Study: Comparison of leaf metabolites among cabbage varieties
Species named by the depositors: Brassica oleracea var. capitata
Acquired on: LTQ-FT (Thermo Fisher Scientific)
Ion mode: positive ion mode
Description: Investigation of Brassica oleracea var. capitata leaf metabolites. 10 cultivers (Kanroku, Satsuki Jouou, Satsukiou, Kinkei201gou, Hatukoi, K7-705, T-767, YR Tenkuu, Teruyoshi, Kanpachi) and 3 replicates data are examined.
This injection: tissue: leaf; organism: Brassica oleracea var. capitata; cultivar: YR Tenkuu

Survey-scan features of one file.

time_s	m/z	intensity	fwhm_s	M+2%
2070	376.021	5.5e3	12	-
2074	611.263	8.5e3	31	-
2076	315.093	1.8e4	45	-
2076	640.285	8.4e3	12	-
2078	343.266	7.0e3	16	-
2079	266.232	3.9e4	18	-
2081	379.044	1.2e4	70	-
2081	378.017	5.4e3	31	-
2085	249.206	1.9e4	25	-
2085	315.092	1.3e4	10	-
2085	811.878	1.1e4	80	-
2087	228.195	1.8e4	12	-
2087	540.604	1.4e4	68	-
2089	309.997	1.6e4	33	-
2089	1101.735	1.1e4	16	-
2091	143.118	1.0e4	39	-
2091	223.534	9.4e3	56	-
2091	376.020	8.1e3	41	-
2093	228.196	3.2e4	14	-
2093	391.284	8.0e3	16	-
2095	249.206	1.4e4	17	-
2095	810.452	1.1e4	127	-
2097	382.029	3.0e4	41	-
2097	224.185	1.4e4	31	-
2097	379.043	1.1e4	10	-
2099	812.417	1.2e4	55	-
2099	469.362	7.0e3	17	-
2099	307.994	6.9e3	14	-
2099	266.228	6.2e3	41	-
2101	241.074	1.4e4	78	-
2103	381.035	3.2e4	8	-
2103	315.093	1.6e4	10	-
2103	198.185	1.1e4	62	-
2103	1101.764	1.0e4	27	-
2103	376.287	7.8e3	18	-
2103	1118.793	5.1e3	12	-
2105	223.536	8.3e3	10	-
2107	551.351	3.7e4	19	-
2107	308.000	1.8e4	29	-
2107	810.955	9.2e3	27	-
2107	611.277	7.3e3	14	-
2109	1101.736	1.3e4	25	-
2109	657.265	8.5e3	31	-
2111	315.092	2.0e4	8	-
2111	249.206	2.0e4	21	-
2111	1120.651	5.0e3	14	-
2113	540.593	1.4e4	18	-
2113	834.407	1.2e4	16	-
2115	309.997	1.7e4	18	-
2115	608.268	1.2e4	19	-
2116	540.939	1.3e4	14	-
2116	142.097	7.8e3	18	-
2116	546.278	5.6e3	18	-
2118	315.093	2.1e4	8	-
2118	463.131	7.9e3	23	-
2120	610.273	2.7e4	18	-
2120	811.904	1.8e4	12	-
2120	1126.686	1.6e4	31	-
2122	694.452	1.0e4	8	-
2126	541.281	3.1e4	51	-
2126	235.185	6.8e3	57	-
2128	308.000	1.8e4	12	-
2128	728.366	9.3e3	33	-
2128	391.284	8.7e3	10	-
2130	1118.765	7.5e3	16	-
2132	315.093	2.0e4	37	-
2132	224.185	1.3e4	26	-
2132	695.464	9.6e3	16	-
2134	382.029	2.4e4	24	-
2136	1132.738	1.8e4	108	-
2138	380.038	1.7e4	10	-
2138	1124.723	8.1e3	39	-
2138	726.390	7.3e3	25	-
2140	223.532	1.1e4	29	-
2140	381.027	5.1e3	16	-
2142	308.000	1.8e4	12	-
2142	1104.705	1.3e4	72	-
2142	1101.768	6.0e3	10	-
2144	381.035	3.3e4	14	-
2146	727.330	9.3e3	65	-
2150	693.449	1.7e4	112	-
2150	641.270	1.6e4	53	-
2152	469.348	1.1e4	25	-
2152	341.250	6.2e3	14	-
2154	377.032	1.6e4	182	-
2154	1123.750	8.7e3	25	-
2156	377.038	2.4e4	213	-
2156	345.281	7.4e3	46	-
2158	694.400	3.4e4	10	-
2160	677.374	2.7e4	10	-
2160	818.412	2.3e4	19	-
2160	249.206	2.1e4	41	-
2160	1141.657	1.2e4	74	-
2162	223.533	1.1e4	45	-
2164	540.603	1.1e4	31	-
2164	540.622	1.0e4	106	-
2164	810.453	1.0e4	16	-
2165	143.118	9.9e3	52	-
2167	267.235	8.4e3	19	-
2167	378.017	7.8e3	47	-
2169	1119.763	1.3e4	8	-
2171	554.175	9.5e3	39	-
2173	551.351	3.0e4	50	-
2173	382.029	2.4e4	21	-
2173	1102.620	1.3e4	10	-
2173	470.343	6.1e3	35	-
2173	551.330	5.9e3	13	-
2177	381.035	3.4e4	32	-
2177	379.029	1.5e4	80	-
2177	843.453	8.1e3	10	-
2179	1133.740	1.7e4	88	-
2179	609.236	9.1e3	28	-
2179	324.207	6.1e3	13	-
2181	315.093	1.9e4	31	-
2185	382.029	2.6e4	30	-
2187	315.093	1.6e4	10	-
2187	389.111	1.3e4	31	-
2187	811.440	1.2e4	35	-
2189	762.211	3.4e4	10	88
2189	404.196	1.9e4	10	-
2189	387.170	1.9e4	9	-
2189	1101.618	1.5e4	130	-
2190	387.176	2.5e4	9	-
2190	418.222	2.5e4	9	-
2190	266.228	1.9e4	27	-
2190	198.185	1.1e4	21	-
2192	621.353	2.8e4	10	-
2192	271.188	1.5e4	11	-
2192	266.236	1.5e4	10	-
2192	1118.764	9.8e3	28	-
2194	266.231	3.6e4	19	-
2194	381.035	3.5e4	11	-
2194	541.281	3.2e4	92	-
2194	280.248	1.2e4	7	-
2197	639.259	3.5e4	8	-
2197	380.038	1.5e4	10	-
2198	495.113	2.7e4	16	-
2198	1123.717	1.4e4	60	-
2200	1124.602	2.5e4	21	-
2200	1126.686	2.2e4	19	-
2201	726.376	1.7e4	10	-
2203	493.116	2.6e4	17	-
2203	540.927	2.0e4	16	-
2203	726.346	2.0e4	16	-
2205	1495.791	3.4e4	21	-
2206	381.035	3.6e4	8	-
2211	540.604	1.3e4	11	-
2214	381.035	3.6e4	34	-
2219	811.376	2.3e4	228	-
2219	518.306	2.1e4	11	-
2219	518.332	1.3e4	10	-
2219	726.377	1.0e4	10	-
2219	810.954	6.9e3	30	-
2219	551.331	6.3e3	11	-
2220	267.236	1.1e4	10	-
2222	308.000	2.1e4	27	-
2224	541.280	3.8e4	12	-
2224	143.117	8.5e3	14	-
2226	382.029	2.6e4	20	-
2231	541.614	1.3e4	18	-
2233	249.206	1.9e4	22	-
2233	315.093	1.6e4	41	-
2235	810.938	1.3e4	118	-
2236	551.351	3.1e4	30	-
2236	1123.750	9.3e3	29	-
2236	819.416	7.3e3	11	-
2238	1104.705	1.5e4	57	-
2238	540.938	1.2e4	22	-
2238	469.339	8.5e3	79	-
2240	612.288	9.9e3	18	-
2242	382.029	2.9e4	18	-
2242	308.000	2.0e4	11	-
2242	309.997	1.6e4	18	-
2242	608.267	1.2e4	27	-
2242	695.464	1.0e4	36	-
2242	345.282	9.0e3	11	-
2243	626.277	8.2e3	27	-
2245	267.236	7.8e3	13	-
2245	143.118	6.1e3	22	-
2247	611.263	8.5e3	13	-
2249	1118.647	2.2e4	325	-
2249	540.604	1.7e4	16	-
2249	1121.730	1.6e4	11	-
2249	726.376	1.3e4	60	-
2249	198.185	1.0e4	39	-
2249	311.995	8.4e3	26	-
2251	381.035	3.3e4	9	-
2251	540.956	1.1e4	13	-
2251	1102.769	6.9e3	22	-
2252	812.417	1.4e4	22	-
2252	728.366	1.3e4	89	-
2252	610.211	1.1e4	39	-
2254	380.039	1.5e4	23	-
2256	308.000	2.1e4	14	-
2256	309.997	1.8e4	13	-
2256	609.236	1.4e4	16	-
2256	554.176	1.3e4	40	-
2256	463.130	1.1e4	17	-
2256	694.452	1.0e4	16	-
2256	1123.750	9.5e3	44	-
2258	551.351	3.3e4	23	-
2258	545.943	1.2e4	44	-
2258	389.111	1.0e4	46	-
2260	327.271	1.3e4	64	-
2260	223.529	1.2e4	11	-
2260	1218.776	7.9e3	19	-
2261	541.616	1.6e4	20	-
2261	315.093	1.4e4	7	-
2261	469.347	8.4e3	24	-
2263	224.185	1.2e4	50	-
2263	235.185	7.2e3	47	-
2265	1118.764	1.7e4	51	-
2265	376.020	7.0e3	61	-
2267	599.409	1.4e4	10	-
2269	308.000	2.1e4	47	-
2269	249.206	1.9e4	48	-
2269	540.622	9.7e3	83	-
2271	1101.764	7.7e3	46	-
2271	611.264	7.3e3	25	-
2273	541.281	3.2e4	50	-
2273	1124.723	9.5e3	71	-
2273	811.440	8.7e3	21	-
2273	551.331	5.6e3	27	-
2275	470.357	3.1e4	197	-
2275	381.035	3.0e4	14	-
2275	1118.789	6.2e3	10	-
2277	480.157	9.5e3	28	-
2277	383.367	8.7e3	12	-
2279	224.185	8.0e3	12	-
2281	266.228	8.7e3	77	-
2281	382.038	6.4e3	12	-
2283	309.997	2.1e4	31	-
2283	315.093	1.6e4	68	-
2283	694.451	1.0e4	59	-
2285	382.029	2.9e4	43	-
2285	726.390	8.9e3	10	-
2285	578.311	7.6e3	10	-
2287	696.416	2.3e4	8	-
2289	551.351	3.2e4	10	-
2291	381.035	3.4e4	19	-
2291	541.614	1.1e4	43	-
2293	818.913	2.0e4	57	-
2293	493.116	1.3e4	91	-
2293	1146.753	1.1e4	23	-
2295	843.454	1.4e4	20	-
2299	309.997	1.6e4	16	-
2299	249.206	1.5e4	8	-
2299	391.284	7.4e3	16	-
2300	267.236	7.8e3	25	-
2300	143.118	6.4e3	20	-
2302	541.281	3.8e4	29	-
2304	1123.750	9.6e3	55	-
2304	239.212	5.0e3	23	-
2306	249.206	2.0e4	12	-
2306	811.439	7.0e3	29	-
2310	382.029	2.8e4	16	-
2310	463.130	1.4e4	49	-
2310	383.367	9.3e3	27	-
2310	810.955	8.4e3	47	-
2312	612.289	1.4e4	27	-
2312	811.902	1.0e4	55	-
2314	1124.723	1.3e4	29	-
2314	726.375	1.3e4	16	-
2314	546.276	1.1e4	12	-
2314	540.957	9.5e3	56	-
2316	381.035	3.2e4	22	-
2318	610.274	2.0e4	72	-
2318	1125.601	7.8e3	25	-
2318	726.389	7.5e3	16	-
2320	223.525	9.9e3	37	-
2320	235.185	8.8e3	43	-
2322	545.943	1.4e4	37	-
2322	451.281	9.1e3	18	-
2322	1119.766	7.7e3	27	-
2324	249.206	1.9e4	18	-
2324	376.287	8.4e3	12	-
2326	381.035	3.7e4	21	-
2326	540.593	1.5e4	70	-
2326	611.263	8.5e3	29	-
2328	309.997	1.9e4	29	-
2330	382.029	3.1e4	12	-
2332	631.396	1.2e4	31	-
2332	345.281	1.1e4	29	-
2332	381.026	6.2e3	49	-
2334	551.351	3.6e4	37	-
2334	327.271	1.2e4	29	-
2334	377.047	8.9e3	47	-
2336	266.232	3.8e4	13	-
2336	469.339	1.2e4	48	-
2336	1125.606	9.2e3	21	-
2338	249.206	2.2e4	34	-
2338	309.997	2.0e4	31	-
2338	495.114	1.6e4	31	-
2338	389.111	1.3e4	95	-
2338	726.345	1.2e4	36	-
2338	341.250	9.9e3	40	-
2339	338.341	2.4e4	23	-
2339	308.000	2.2e4	47	-
2341	223.528	1.2e4	13	-
2343	811.401	2.9e4	115	-
2343	612.208	1.4e4	19	-
2343	727.329	8.2e3	120	-
2343	810.956	6.9e3	17	-
2345	541.281	3.4e4	71	-
2345	607.264	2.5e4	61	-
2345	605.380	8.7e3	23	-
2347	812.419	1.3e4	32	-
2347	1104.705	1.2e4	42	-
2347	610.211	1.1e4	12	-
2347	376.287	1.0e4	30	-
2347	540.622	9.2e3	15	-
2347	376.021	7.7e3	112	-
2349	383.367	1.2e4	27	-
2351	625.275	2.4e4	243	-
2351	463.130	1.3e4	14	-
2351	1118.763	8.8e3	17	-
2353	818.412	2.0e4	75	-
2353	343.266	1.1e4	48	-
2353	345.282	9.0e3	19	-
2355	611.301	6.7e3	17	-
2355	378.048	6.1e3	17	-
2357	382.029	2.9e4	19	-
2359	338.341	2.4e4	9	-
2362	381.035	3.7e4	36	-
2362	612.288	9.9e3	36	-
2364	266.232	3.7e4	34	-
2364	382.029	2.8e4	15	-
2364	540.938	1.2e4	25	-
2364	376.022	9.1e3	11	-
2366	309.997	2.0e4	8	-
2368	541.614	1.5e4	19	-
2370	610.273	1.7e4	21	-
2370	631.397	8.9e3	19	-
2370	470.348	5.6e3	19	-
2372	308.000	2.3e4	32	-
2372	478.278	1.4e4	13	-
2372	545.942	1.3e4	13	-
2372	339.344	1.2e4	23	-
2372	1124.723	1.2e4	25	-
2372	1123.748	8.8e3	43	-
2372	378.103	4.7e3	13	-
2374	381.035	3.7e4	19	-
2374	309.997	2.4e4	25	-
2376	811.903	1.2e4	38	-
2376	389.111	1.0e4	13	-
2376	391.284	9.3e3	15	-
2379	611.263	9.1e3	30	-
2379	375.894	4.9e3	17	-
2381	695.464	1.1e4	69	-
2383	338.334	1.0e4	21	-
2385	1121.731	1.5e4	41	-
2385	389.111	1.4e4	48	-
2387	235.185	8.7e3	37	-
2389	382.029	2.7e4	17	-
2389	308.000	2.5e4	15	-
2389	610.296	1.4e4	15	-
2389	327.271	1.3e4	15	-
2389	1124.757	6.9e3	15	-
2391	728.365	1.3e4	38	-
2393	381.035	3.2e4	11	-
2393	628.194	1.1e4	28	-
2393	540.621	7.7e3	34	-
2395	253.086	2.8e4	31	-
2395	1495.796	1.7e4	195	-
2395	811.901	9.3e3	7	-
2395	378.048	8.0e3	34	-
2395	551.330	7.3e3	23	-
2395	235.165	4.8e3	11	-
2396	727.329	1.1e4	35	-
2396	469.339	9.9e3	60	-
2396	376.287	8.6e3	34	-
2396	610.210	8.5e3	34	-
2398	266.232	3.7e4	47	-
2398	469.347	9.8e3	34	-
2398	811.440	6.1e3	19	-
2400	266.235	4.3e3	18	-
2402	382.029	2.8e4	13	-
2402	810.954	1.1e4	56	-
2402	1119.769	8.4e3	22	-
2404	1125.613	7.0e3	17	-
2406	541.280	3.9e4	8	-
2406	359.261	1.0e4	36	-
2406	391.284	7.7e3	19	-
2407	541.614	1.5e4	28	-
2407	1118.764	1.2e4	122	-
2407	345.282	1.0e4	65	-
2407	552.354	8.1e3	24	-
2411	607.264	2.4e4	20	-
2411	610.273	1.9e4	24	-
2411	343.266	1.4e4	63	-
2411	379.043	1.3e4	33	-
2413	541.280	3.2e4	17	-
2413	449.266	2.6e4	20	-
2413	339.345	2.1e4	22	-
2413	726.377	1.4e4	30	-
2413	1119.795	5.2e3	21	-
2415	726.345	1.2e4	28	-
2415	540.939	1.1e4	13	-
2417	309.997	2.0e4	31	-
2417	811.877	8.7e3	58	-
